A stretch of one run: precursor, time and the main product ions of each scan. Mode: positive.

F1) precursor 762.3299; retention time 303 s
89.054,0.03
98.002,0.17
100.073,0.08
127.046,0.03
131.083,0.03
133.083,0.04
140.049,0.03
177.107,0.04
197.087,0.04
214.112,0.08
266.091,0.05
349.166,0.03
353.158,0.05
361.187,0.04
446.231,0.10
447.237,0.04
448.250,0.14
449.247,0.04
458.171,0.02
463.257,0.07
491.255,0.13
492.260,0.04
519.191,0.05
533.257,0.03
545.246,0.15
546.250,0.05
562.268,0.14
563.277,0.03
580.282,0.06
606.261,1.00
607.262,0.37
608.264,0.12
675.261,0.03
675.311,0.03
760.312,0.03
762.329,0.13

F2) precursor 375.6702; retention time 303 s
70.993,0.02
91.052,0.16
98.003,0.65
99.010,0.04
99.999,0.03
116.014,0.17
117.067,0.11
120.078,0.05
125.068,0.06
127.047,0.28
129.066,0.04
131.082,0.13
140.050,1.00
141.053,0.09
142.046,0.04
143.080,0.07
145.094,0.08
153.046,0.03
153.062,0.05
157.097,0.05
159.018,0.06
160.108,0.02
171.091,0.38
172.094,0.04
188.048,0.02
188.099,0.05
250.153,0.03
252.170,0.15
253.172,0.03
260.101,0.03
278.148,0.03
303.110,0.05
332.140,0.03
349.165,0.03
361.183,0.09
362.187,0.02

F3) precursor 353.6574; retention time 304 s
70.993,0.04
91.052,0.09
95.080,0.02
98.003,0.76
99.007,0.03
99.053,0.04
99.999,0.06
101.067,0.02
105.067,0.02
115.050,0.02
116.014,0.03
117.067,0.07
120.078,0.06
127.047,0.14
128.048,0.02
129.067,0.03
131.082,0.15
133.098,0.02
138.034,0.07
140.050,1.00
141.054,0.08
142.046,0.04
143.083,0.03
144.074,0.04
157.097,0.05
159.017,0.02
160.108,0.02
161.132,0.02
169.075,0.02
171.092,0.37
172.094,0.03
250.155,0.03
252.168,0.17
253.174,0.04
303.108,0.02
351.248,0.02

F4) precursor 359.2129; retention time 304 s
81.068,0.02
93.067,0.02
98.003,0.12
107.084,0.03
109.095,0.02
119.083,0.05
121.097,0.04
131.083,0.03
132.087,0.02
133.099,0.03
135.114,0.02
138.035,0.03
140.051,0.03
145.099,0.04
155.022,0.04
156.044,0.08
160.113,0.02
161.132,0.04
177.159,0.02
187.086,0.04
195.106,0.02
199.143,0.02
221.149,0.03
229.191,0.02
243.205,0.02
247.165,0.05
252.170,0.02
261.180,0.04
341.165,0.02
357.270,0.05
359.212,1.00

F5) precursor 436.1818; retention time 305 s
92.047,0.05
108.041,0.13
113.104,0.01
120.077,0.08
127.119,0.01
129.067,0.04
134.093,0.01
146.093,0.04
156.007,1.00
157.010,0.08
158.004,0.04
158.093,0.01
164.103,0.02
200.138,0.03
201.145,0.01
202.154,0.08
203.158,0.01
218.149,0.01
220.165,0.02
237.191,0.03
241.095,0.10
242.098,0.02
392.192,0.05
393.195,0.02

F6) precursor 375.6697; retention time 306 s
91.052,0.13
92.049,0.06
98.003,0.71
99.014,0.04
108.041,0.08
116.013,0.17
117.067,0.11
120.078,0.08
125.068,0.06
127.047,0.31
128.055,0.03
129.066,0.06
131.082,0.15
132.086,0.04
138.033,0.07
140.049,1.00
141.052,0.10
142.045,0.06
143.079,0.06
145.093,0.11
146.097,0.03
153.041,0.03
156.007,0.19
159.018,0.05
160.107,0.04
169.075,0.03
171.091,0.36
202.154,0.07
252.168,0.15
260.100,0.05
278.148,0.03
291.130,0.03
303.109,0.08
332.139,0.04
349.164,0.05
361.183,0.10

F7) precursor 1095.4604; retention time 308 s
69.031,0.04
113.057,0.25
114.060,0.01
156.008,0.04
241.095,0.07
245.160,0.02
392.193,1.00
393.196,0.25
394.193,0.07
418.171,0.02
436.181,0.10
437.185,0.02
504.243,0.02
548.232,0.05
549.235,0.01

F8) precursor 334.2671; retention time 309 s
80.047,0.16
83.083,0.01
92.046,0.01
97.099,0.01
98.972,0.03
107.082,0.01
108.041,0.03
124.987,0.01
129.066,0.01
135.111,0.01
139.015,0.01
140.015,0.02
146.093,0.02
156.007,0.07
165.090,0.01
169.014,0.03
170.060,0.01
185.040,0.02
187.023,0.02
194.045,0.01
195.967,0.03
202.152,0.01
203.104,0.01
210.978,0.01
213.978,0.03
214.987,0.01
249.999,0.01
256.099,0.01
267.042,0.01
272.098,0.01
274.108,0.01
285.053,0.03
301.113,0.01
303.061,0.01
334.267,1.00

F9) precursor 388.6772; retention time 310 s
91.052,0.19
98.003,1.00
99.013,0.09
99.999,0.04
100.073,0.15
108.041,0.03
116.013,0.50
117.067,0.15
120.078,0.03
127.047,0.86
128.051,0.06
129.066,0.07
131.082,0.20
140.049,0.67
141.053,0.07
142.045,0.03
143.082,0.06
156.008,0.13
157.098,0.09
159.019,0.15
160.109,0.03
171.091,0.25
197.088,0.22
198.091,0.03
214.114,0.32
215.117,0.04
250.154,0.05
252.170,0.08
260.101,0.16
278.148,0.06
303.110,0.15
304.136,0.21
332.140,0.05
349.166,0.03
361.184,0.26
362.187,0.07

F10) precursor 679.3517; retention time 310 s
98.002,0.03
100.073,0.05
127.046,0.06
131.084,0.02
140.049,0.04
171.091,0.10
197.089,0.07
214.114,0.15
252.168,0.03
316.156,0.02
361.184,0.16
362.188,0.05
378.210,0.05
392.191,0.05
447.267,0.07
448.251,1.00
449.255,0.34
450.261,0.06
456.117,0.03
465.276,0.70
466.281,0.22
467.286,0.03
491.255,0.05
503.222,0.03
509.266,0.83
510.270,0.31
511.273,0.03
547.211,0.04
562.265,0.02
586.185,0.02
606.256,0.07
607.264,0.03
635.362,0.02
636.368,0.02
673.311,0.02
679.353,0.03

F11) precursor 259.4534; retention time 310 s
70.993,0.05
84.041,0.02
86.003,0.05
91.052,0.25
92.057,0.02
98.003,0.30
99.013,0.06
100.000,0.01
100.073,0.09
101.070,0.02
113.068,0.01
115.051,0.03
116.013,0.56
117.017,0.03
117.067,0.08
118.009,0.02
119.070,0.03
120.077,0.02
127.047,0.19
128.057,0.05
129.066,0.10
130.069,0.02
131.083,0.07
140.049,1.00
141.053,0.08
142.046,0.04
142.074,0.01
143.081,0.02
157.098,0.05
159.018,0.14
160.111,0.02
163.060,0.02
171.091,0.11
197.082,0.01
250.156,0.02
252.169,0.02

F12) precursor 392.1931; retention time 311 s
91.052,0.26
98.003,1.00
99.010,0.15
99.999,0.30
100.073,0.17
108.041,0.07
116.013,0.54
117.016,0.09
117.067,0.22
118.009,0.14
127.047,0.96
128.051,0.15
129.066,0.10
131.082,0.23
132.085,0.06
140.049,0.62
141.052,0.16
142.045,0.19
143.082,0.08
156.008,0.41
157.097,0.10
159.019,0.13
171.091,0.18
173.087,0.06
197.088,0.22
198.091,0.07
214.114,0.29
215.117,0.08
252.169,0.07
260.101,0.06
261.102,0.07
303.110,0.11
304.135,0.18
305.135,0.06
361.184,0.17
362.187,0.12

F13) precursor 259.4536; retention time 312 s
70.993,0.06
84.042,0.02
86.004,0.04
91.051,0.24
92.055,0.02
98.003,0.34
99.012,0.09
99.999,0.01
100.073,0.07
101.068,0.02
113.067,0.02
115.052,0.02
116.013,0.58
117.016,0.02
117.066,0.10
118.009,0.02
119.070,0.02
120.077,0.02
127.047,0.21
128.057,0.03
129.066,0.11
131.083,0.06
140.050,1.00
141.053,0.07
142.046,0.05
142.074,0.02
143.082,0.03
157.097,0.04
159.018,0.17
161.016,0.01
163.059,0.02
171.091,0.13
188.050,0.01
197.089,0.02
250.153,0.02
252.167,0.02

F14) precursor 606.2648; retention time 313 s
69.032,0.12
98.003,1.00
99.008,0.10
100.073,0.09
113.057,0.22
120.078,0.12
127.047,0.21
140.049,0.12
156.008,0.73
158.004,0.10
171.090,0.19
197.087,0.15
202.154,0.10
214.114,0.11
241.096,0.40
245.157,0.09
301.148,0.11
304.136,0.17
332.141,0.12
361.182,0.16
374.184,0.12
392.193,0.25
393.195,0.10
446.237,0.22
448.251,0.27
449.211,0.13
449.254,0.16
458.184,0.11
464.209,0.11
465.278,0.14
491.256,0.19
509.267,0.16
545.247,0.34
546.251,0.16
562.279,0.18
606.264,0.64

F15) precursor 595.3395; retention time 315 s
124.073,0.04
166.081,0.01
180.098,1.00
181.102,0.12
303.165,0.41
304.168,0.07
305.178,0.04
343.159,0.04
344.166,0.04
345.175,0.03
468.240,0.05
469.249,0.01
470.257,0.04
471.259,0.02

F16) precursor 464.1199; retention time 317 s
143.002,0.04
202.045,0.03
274.039,0.01
342.027,0.09
343.030,0.02
344.019,0.02
360.037,1.00
361.040,0.27
362.036,0.28
363.039,0.04
378.048,0.37
379.051,0.07
380.045,0.11
381.047,0.02
446.109,0.59
447.112,0.16
448.107,0.21
449.109,0.02
461.274,0.01
464.120,0.27

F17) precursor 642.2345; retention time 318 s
83.082,0.01
98.003,0.01
153.046,0.01
180.097,0.02
224.064,0.01
238.064,0.01
301.147,0.01
328.113,0.01
337.145,0.03
347.134,0.01
350.135,0.01
371.154,0.02
415.209,0.01
468.183,0.01
469.165,0.01
486.192,0.05
487.202,0.01
512.176,0.03
513.173,0.02
606.352,0.01
624.228,0.01
639.209,0.01
639.298,0.01
639.351,0.01
640.257,0.01
640.329,0.01
642.235,1.00

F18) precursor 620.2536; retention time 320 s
69.033,0.04
113.057,0.07
125.989,0.04
202.080,0.06
228.027,0.08
269.931,0.04
274.925,0.03
289.935,0.05
290.922,0.03
311.941,0.03
313.115,0.05
315.163,0.11
327.163,0.03
331.950,0.08
351.953,0.08
352.934,0.03
353.951,0.04
373.956,0.03
391.969,0.03
393.964,0.19
395.961,0.03
413.968,0.11
415.968,0.10
416.956,0.03
455.981,0.16
457.976,0.07
464.214,0.08
464.251,0.04
465.225,0.03
475.988,0.18
477.980,0.33
478.979,0.04
539.998,1.00
541.000,0.09
558.007,0.37
559.009,0.05

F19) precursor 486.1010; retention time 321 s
93.068,0.03
98.002,0.06
120.086,0.03
135.114,0.03
140.047,0.04
147.080,0.04
147.112,0.04
156.007,0.10
161.136,0.04
365.248,0.03
400.029,0.08
401.043,0.04
442.114,0.05
444.108,0.04
469.278,0.04
486.099,1.00

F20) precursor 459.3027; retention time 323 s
119.083,0.02
147.111,0.02
151.073,0.03
157.097,0.02
165.085,0.02
202.044,0.02
214.047,0.02
267.174,0.02
269.184,0.02
344.042,0.06
360.037,1.00
362.053,0.04
378.047,0.26
415.265,0.02
446.109,0.49
447.236,0.03
457.210,0.02
457.329,0.07

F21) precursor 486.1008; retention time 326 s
105.066,0.03
108.043,0.08
121.096,0.08
156.009,0.18
180.095,0.06
187.146,0.04
195.137,0.05
202.156,0.04
212.103,0.06
214.119,0.03
235.106,0.04
327.200,0.04
384.039,0.03
386.031,0.04
437.259,0.06
442.114,0.07
443.306,0.03
444.113,0.04
446.115,0.04
468.268,0.04
469.277,0.04
471.300,0.04
486.100,1.00

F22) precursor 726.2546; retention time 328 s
113.056,0.03
129.097,0.03
180.100,0.04
241.098,0.03
299.126,0.04
331.183,0.02
335.214,0.06
437.259,0.03
568.029,0.02
568.238,0.03
570.216,0.03
596.183,0.03
603.152,0.03
723.224,0.03
726.253,1.00

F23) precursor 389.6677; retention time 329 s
91.051,0.07
98.003,0.87
99.007,0.05
100.000,0.04
117.068,0.07
119.083,0.04
127.047,0.07
131.082,0.08
140.050,1.00
141.053,0.07
142.046,0.06
143.081,0.04
145.095,0.07
147.114,0.04
153.063,0.03
157.098,0.04
159.112,0.04
161.128,0.06
171.091,0.33
172.094,0.04
188.100,0.04
197.070,0.67
198.080,0.14
199.146,0.04
215.176,0.06
252.111,0.30
252.170,0.15
253.113,0.05
253.173,0.05
309.252,0.08
327.264,0.09
337.246,0.04
341.159,0.08
355.258,0.10
361.184,0.04
369.152,0.04

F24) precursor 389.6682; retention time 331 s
91.052,0.06
98.003,0.94
99.004,0.09
117.066,0.06
119.081,0.07
120.078,0.04
127.045,0.11
131.082,0.14
138.036,0.04
140.050,1.00
141.051,0.09
142.045,0.05
143.083,0.06
145.096,0.09
147.115,0.04
153.064,0.04
157.097,0.08
161.130,0.04
171.091,0.31
173.087,0.04
197.071,0.64
198.079,0.10
199.067,0.05
199.143,0.04
215.175,0.05
237.151,0.05
252.113,0.34
252.170,0.17
319.234,0.04
325.250,0.05
337.246,0.04
341.159,0.07
342.158,0.04
353.243,0.07
355.258,0.08
361.186,0.05

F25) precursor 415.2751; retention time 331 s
93.067,0.10
95.083,0.10
105.067,0.16
109.100,0.09
119.081,0.19
121.101,0.11
123.114,0.07
135.115,0.22
137.092,0.08
145.098,0.14
147.113,0.26
149.130,0.15
159.114,0.17
161.129,0.21
171.115,0.08
173.132,0.09
175.143,0.12
181.120,0.09
185.130,0.08
187.143,0.09
195.137,0.11
211.145,0.14
213.158,0.07
215.174,0.08
221.145,0.08
229.192,0.08
251.177,0.11
253.192,0.09
261.178,0.10
321.257,0.09
357.273,0.68
358.276,0.23
381.301,0.10
397.269,0.12
413.259,0.16
415.273,1.00

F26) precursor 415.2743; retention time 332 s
95.084,0.09
105.064,0.03
109.099,0.05
119.083,0.07
121.099,0.06
123.114,0.03
131.084,0.03
133.098,0.12
135.113,0.12
136.116,0.03
147.113,0.13
149.129,0.10
157.097,0.03
159.113,0.04
161.129,0.11
167.102,0.03
173.131,0.04
175.143,0.04
185.129,0.03
187.146,0.06
199.143,0.04
201.159,0.05
209.151,0.06
215.178,0.06
229.154,0.03
229.192,0.04
235.163,0.04
247.165,0.04
249.180,0.04
261.180,0.04
321.253,0.03
339.264,0.05
357.273,0.32
358.274,0.07
413.259,1.00
415.274,0.41

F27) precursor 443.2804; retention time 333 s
119.080,0.08
133.098,0.10
145.099,0.06
160.071,0.08
161.129,0.07
181.097,0.05
248.097,0.05
423.260,0.05
423.292,0.11
441.304,0.57
443.278,1.00

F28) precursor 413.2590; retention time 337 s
411.243,1.00
413.258,0.83

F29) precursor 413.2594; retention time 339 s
107.082,0.01
119.083,0.03
135.076,0.01
145.097,0.01
355.259,0.01
411.244,0.59
413.259,1.00

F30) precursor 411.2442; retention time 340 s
107.082,0.02
109.062,0.01
109.100,0.01
117.065,0.01
119.083,0.12
133.099,0.01
135.077,0.03
140.067,0.01
147.114,0.01
151.108,0.01
159.115,0.02
175.144,0.01
197.130,0.01
199.142,0.01
213.156,0.01
309.252,0.01
310.258,0.01
313.212,0.01
355.258,0.02
356.256,0.01
373.264,0.01
395.240,0.01
395.292,0.01
400.242,0.01
409.198,0.01
411.243,1.00

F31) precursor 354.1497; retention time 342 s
91.051,0.06
93.069,0.02
98.003,0.45
105.065,0.03
107.083,0.02
117.068,0.07
120.078,0.03
121.099,0.03
127.050,0.03
129.067,0.02
131.082,0.07
140.050,1.00
141.052,0.08
143.080,0.04
145.098,0.03
147.115,0.02
149.127,0.02
159.114,0.04
160.108,0.02
161.131,0.03
171.055,0.02
171.091,0.17
172.093,0.02
173.090,0.02
173.130,0.03
197.068,0.19
199.143,0.03
225.161,0.03
250.161,0.02
252.170,0.07
253.171,0.02
255.209,0.02
267.205,0.02
270.123,0.03
335.230,0.02
337.247,0.03

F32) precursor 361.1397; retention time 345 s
91.051,0.10
98.003,0.57
99.008,0.06
116.011,0.02
117.067,0.09
120.077,0.08
131.083,0.07
132.081,0.03
138.034,0.18
139.036,0.04
140.050,1.00
141.054,0.11
142.046,0.04
157.101,0.03
158.056,0.02
160.110,0.03
169.075,0.05
171.091,0.25
186.089,0.02
197.070,0.08
250.157,0.04
252.168,0.10
253.168,0.03
332.144,0.06
359.206,0.03

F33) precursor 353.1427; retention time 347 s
70.994,0.05
91.051,0.05
98.003,0.34
99.996,0.03
105.070,0.04
116.015,0.02
117.067,0.03
125.029,0.03
131.081,0.05
140.049,1.00
141.055,0.05
142.048,0.06
156.074,0.03
157.099,0.06
158.094,0.05
159.114,0.03
171.091,0.15
184.074,0.04
224.127,0.06
227.079,0.08
228.084,0.03
229.923,0.02
241.130,0.03

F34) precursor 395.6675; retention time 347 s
98.003,0.58
99.007,0.06
100.000,0.06
109.099,0.05
114.053,0.07
116.013,0.04
117.067,0.04
131.083,0.08
140.049,1.00
141.053,0.11
142.045,0.04
145.097,0.05
153.061,0.15
157.096,0.06
171.091,0.23
172.095,0.06
183.072,0.23
197.071,0.47
198.071,0.07
199.067,0.06
228.095,0.14
252.110,0.27
252.172,0.11
341.241,0.05
353.156,0.07
381.154,0.06

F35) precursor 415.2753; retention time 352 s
107.083,0.04
109.097,0.03
119.082,0.03
121.098,0.04
133.097,0.03
135.114,0.06
147.114,0.06
149.129,0.04
161.130,0.04
163.145,0.02
173.130,0.02
175.146,0.02
177.122,0.02
181.116,0.02
189.161,0.03
195.132,0.02
201.159,0.02
211.145,0.02
215.175,0.04
221.148,0.05
225.159,0.02
229.191,0.02
243.206,0.03
247.165,0.05
261.181,0.03
275.194,0.02
321.252,0.02
339.264,0.02
355.258,0.02
357.272,0.25
358.277,0.10
395.217,0.05
396.226,0.04
413.231,0.10
413.259,0.14
415.275,1.00

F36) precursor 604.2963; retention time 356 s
69.033,0.26
100.109,0.07
108.043,0.07
113.057,0.55
120.077,0.09
124.035,0.06
148.108,0.07
156.008,0.15
164.105,0.28
202.156,0.17
212.070,0.98
213.075,0.07
219.180,0.10
241.094,0.07
245.163,0.09
263.169,0.30
264.173,0.09
299.137,0.07
321.256,0.06
357.274,0.96
358.269,0.07
359.282,0.09
392.194,0.23
402.247,0.07
410.257,0.09
413.229,0.07
429.224,0.37
430.224,0.08
431.239,0.28
432.244,0.07
447.236,0.26
448.257,1.00
449.255,0.54
450.260,0.14
492.244,0.10
604.296,0.07

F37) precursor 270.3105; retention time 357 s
83.083,0.02
102.127,0.05
173.088,0.02
184.203,0.03
186.218,0.35
187.222,0.04
270.310,1.00

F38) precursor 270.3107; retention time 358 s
102.127,0.04
186.217,0.36
187.222,0.06
270.310,1.00

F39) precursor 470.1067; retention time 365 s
344.042,0.01
356.009,0.01
358.010,0.01
362.048,0.01
374.022,0.02
384.034,0.07
385.036,0.02
386.032,0.02
390.031,0.01
391.029,0.01
392.031,0.01
426.116,0.06
427.119,0.02
428.116,0.02
470.106,1.00

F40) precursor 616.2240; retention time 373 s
69.033,0.15
113.058,0.05
129.065,0.06
182.022,0.06
289.942,0.05
331.953,0.09
332.938,0.05
351.953,0.05
393.960,0.11
413.976,0.07
415.974,0.06
442.661,0.06
455.985,0.12
457.983,0.05
464.171,0.10
464.667,0.11
465.168,0.07
473.176,0.09
473.668,0.07
475.996,0.08
477.675,0.05
477.981,0.20
486.166,0.15
529.694,0.12
530.190,0.10
538.204,0.13
538.707,0.06
539.999,0.36
551.196,0.33
551.698,0.19
552.195,0.18
553.198,0.05
558.009,0.09
613.326,0.05
614.382,0.05
616.223,1.00

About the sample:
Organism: Homo sapiens
MS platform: maXis
Preparation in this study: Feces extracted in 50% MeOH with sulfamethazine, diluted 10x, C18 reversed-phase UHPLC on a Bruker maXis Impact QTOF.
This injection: method: C18 RP-UHPLC, Bruker maXis Impact; material: feces; clinical group: HIV infection with opioid and methamphetamine addiction; treatment: no buffer; extract: 50% methanol
Project: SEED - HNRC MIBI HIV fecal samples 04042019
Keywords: CMI, SEED, HIV, fecal, Human
